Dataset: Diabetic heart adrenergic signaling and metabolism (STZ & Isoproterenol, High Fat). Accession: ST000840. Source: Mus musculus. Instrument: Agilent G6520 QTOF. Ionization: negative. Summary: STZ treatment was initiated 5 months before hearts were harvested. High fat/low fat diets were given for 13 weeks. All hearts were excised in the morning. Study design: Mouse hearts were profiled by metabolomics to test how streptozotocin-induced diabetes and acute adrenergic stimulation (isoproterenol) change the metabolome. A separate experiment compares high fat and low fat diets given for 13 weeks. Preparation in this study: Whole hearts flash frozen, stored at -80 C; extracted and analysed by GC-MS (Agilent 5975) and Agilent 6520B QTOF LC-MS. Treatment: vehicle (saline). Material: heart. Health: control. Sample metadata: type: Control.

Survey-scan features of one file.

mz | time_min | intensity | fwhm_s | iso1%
839.484 | 3.16 | 2.0e3 | 8 | -
176.034 | 3.16 | 1.3e3 | 73 | -
717.493 | 3.16 | 9.9e2 | 17 | -
509.201 | 3.16 | 8.7e2 | 8 | -
1186.103 | 3.16 | 8.5e2 | 10 | 55
168.055 | 3.18 | 2.4e3 | 31 | -
554.302 | 3.18 | 1.4e3 | 15 | -
556.277 | 3.18 | 1.3e3 | 10 | -
825.504 | 3.18 | 9.9e2 | 10 | -
641.529 | 3.18 | 9.9e2 | 8 | -
135.040 | 3.18 | 9.3e2 | 28 | -
582.339 | 3.18 | 8.6e2 | 9 | -
213.112 | 3.20 | 2.9e3 | 26 | -
271.085 | 3.20 | 1.3e3 | 29 | -
569.225 | 3.20 | 1.2e3 | 8 | -
628.302 | 3.20 | 8.7e2 | 7 | -
335.171 | 3.20 | 8.6e2 | 8 | -
287.146 | 3.21 | 4.0e3 | 40 | -
60.988 | 3.21 | 1.3e3 | 28 | -
151.051 | 3.23 | 3.8e3 | 57 | -
268.969 | 3.23 | 3.3e3 | 10 | -
912.525 | 3.23 | 1.8e3 | 17 | 72
383.126 | 3.23 | 1.6e3 | 7 | -
556.287 | 3.23 | 1.2e3 | 13 | -
778.494 | 3.23 | 1.0e3 | 48 | -
177.030 | 3.23 | 8.9e2 | 7 | -
806.472 | 3.23 | 8.8e2 | 11 | 66
815.470 | 3.25 | 2.2e3 | 12 | 70
269.040 | 3.25 | 1.3e3 | 41 | -
143.035 | 3.26 | 1.3e3 | 20 | -
289.047 | 3.26 | 1.2e3 | 54 | -
184.008 | 3.26 | 9.9e2 | 12 | -
813.497 | 3.26 | 9.0e2 | 56 | -
915.515 | 3.26 | 8.3e2 | 22 | -
937.969 | 3.26 | 8.1e2 | 67 | -
862.513 | 3.28 | 2.7e3 | 17 | -
834.490 | 3.28 | 1.0e3 | 20 | 60
116.958 | 3.28 | 8.7e2 | 20 | -
824.516 | 3.30 | 2.0e3 | 29 | -
314.150 | 3.30 | 1.7e3 | 13 | -
